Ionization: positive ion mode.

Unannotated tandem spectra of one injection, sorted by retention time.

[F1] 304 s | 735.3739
strong (>30%): 409.163
medium (5-30%): 349.199 410.167
weak (<5%): 350.202 371.179

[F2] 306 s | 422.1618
strong (>30%): 381.136 319.135
medium (5-30%): 317.120 382.139 399.148 315.105 189.112 404.292 125.096 363.126
weak (<5%): 337.145 109.101 67.055 83.086 387.240 319.170

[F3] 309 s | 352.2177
strong (>30%): 352.218
weak (<5%): 333.205 81.070 67.054 95.086 335.222 55.055 334.207 317.212 93.070 109.101 121.101 221.117

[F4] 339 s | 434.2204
strong (>30%): 411.206 393.195
medium (5-30%): 137.046 375.185 394.200 90.977 412.208 119.086
weak (<5%): 95.086 228.131 105.070 365.163 291.063 369.196 227.127 351.185 67.055 109.101

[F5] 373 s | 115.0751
strong (>30%): 71.029 70.065
medium (5-30%): 80.035 115.075 72.028 81.033
weak (<5%): 72.081 100.024

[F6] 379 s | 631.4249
strong (>30%): 335.189 317.178
medium (5-30%): 353.200 336.193
weak (<5%): 358.205

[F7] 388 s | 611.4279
strong (>30%): 184.074 317.209
medium (5-30%): 86.097 185.077 318.212
weak (<5%): 125.000 104.107 315.191 313.175 339.192

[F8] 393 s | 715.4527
strong (>30%): 421.233 184.073
medium (5-30%): 146.982 321.144 422.237 86.097
weak (<5%): 221.056

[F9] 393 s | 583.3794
strong (>30%): 184.074
medium (5-30%): 86.097 583.383 185.077 125.000
weak (<5%): 60.081 104.107

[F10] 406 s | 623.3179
strong (>30%): 184.074
medium (5-30%): 86.097 283.018 341.305 443.253 265.009 623.316
weak (<5%): 125.000 185.077 203.053

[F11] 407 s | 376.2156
strong (>30%): 353.201 335.192
medium (5-30%): 371.212 354.206 203.128 95.086
weak (<5%): 83.086 125.096 109.101 376.215 336.195

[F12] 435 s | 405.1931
strong (>30%): 405.192
medium (5-30%): 279.051 355.215 127.162 95.086 280.775 121.101 166.175
weak (<5%): 69.070

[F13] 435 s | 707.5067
strong (>30%): 184.073 707.515 353.229
medium (5-30%): 409.256 86.096 321.242 690.637

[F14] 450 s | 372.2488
strong (>30%): 372.249 90.977
medium (5-30%): 331.223
weak (<5%): 81.070 335.157

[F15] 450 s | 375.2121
strong (>30%): 217.082 90.977 103.985 145.024 77.969 173.055 61.974
medium (5-30%): 116.992 131.008 188.078 233.078 203.066 187.071 215.065 203.102 62.982
weak (<5%): 166.881 333.156

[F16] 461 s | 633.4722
strong (>30%): 633.472 335.219
medium (5-30%): 321.241 97.101 336.224 336.093 344.203 460.255 232.927
weak (<5%): 177.162

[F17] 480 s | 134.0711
strong (>30%): 90.001 134.071 99.006 91.001 119.957
medium (5-30%): 100.006 89.002 98.007 101.011 121.957 87.100 108.012
weak (<5%): 117.960 118.960

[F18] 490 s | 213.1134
strong (>30%): 213.114 88.076

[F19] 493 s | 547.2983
strong (>30%): 479.311
medium (5-30%): 480.314 461.303 547.300 62.982
weak (<5%): 99.081

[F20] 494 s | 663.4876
strong (>30%): 663.484 353.231
medium (5-30%): 409.260 311.257 337.276 389.029 531.217 492.101 247.971 152.150 174.153 504.075 565.310 73.930 81.034

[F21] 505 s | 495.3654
strong (>30%): 495.368
medium (5-30%): 427.318 184.890
weak (<5%): 183.100 378.270 212.939 210.187 401.209 97.101 478.500 482.368 313.277

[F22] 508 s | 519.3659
strong (>30%): 519.368
medium (5-30%): 227.128 125.096 483.370 313.275 213.220 97.101 90.976 213.795

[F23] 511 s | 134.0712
strong (>30%): 90.001 99.006 134.071 91.001
medium (5-30%): 119.957 100.006 89.002 98.007 87.100 101.011 121.957
weak (<5%): 117.960 105.070 64.928 88.022

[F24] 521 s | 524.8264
strong (>30%): 184.889 252.876 320.863
medium (5-30%): 338.728 117.100

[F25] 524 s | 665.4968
strong (>30%): 665.497 353.230
medium (5-30%): 409.257 609.093 508.873 57.070 425.468 135.818 113.150

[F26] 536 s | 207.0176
strong (>30%): 165.114 115.964
medium (5-30%): 124.087 133.975 148.087 166.098 83.061 184.002
weak (<5%): 190.098 116.053 156.991 123.933

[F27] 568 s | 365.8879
strong (>30%): 129.988
medium (5-30%): 62.982 90.977 290.965 291.120 184.890
weak (<5%): 359.044 121.107
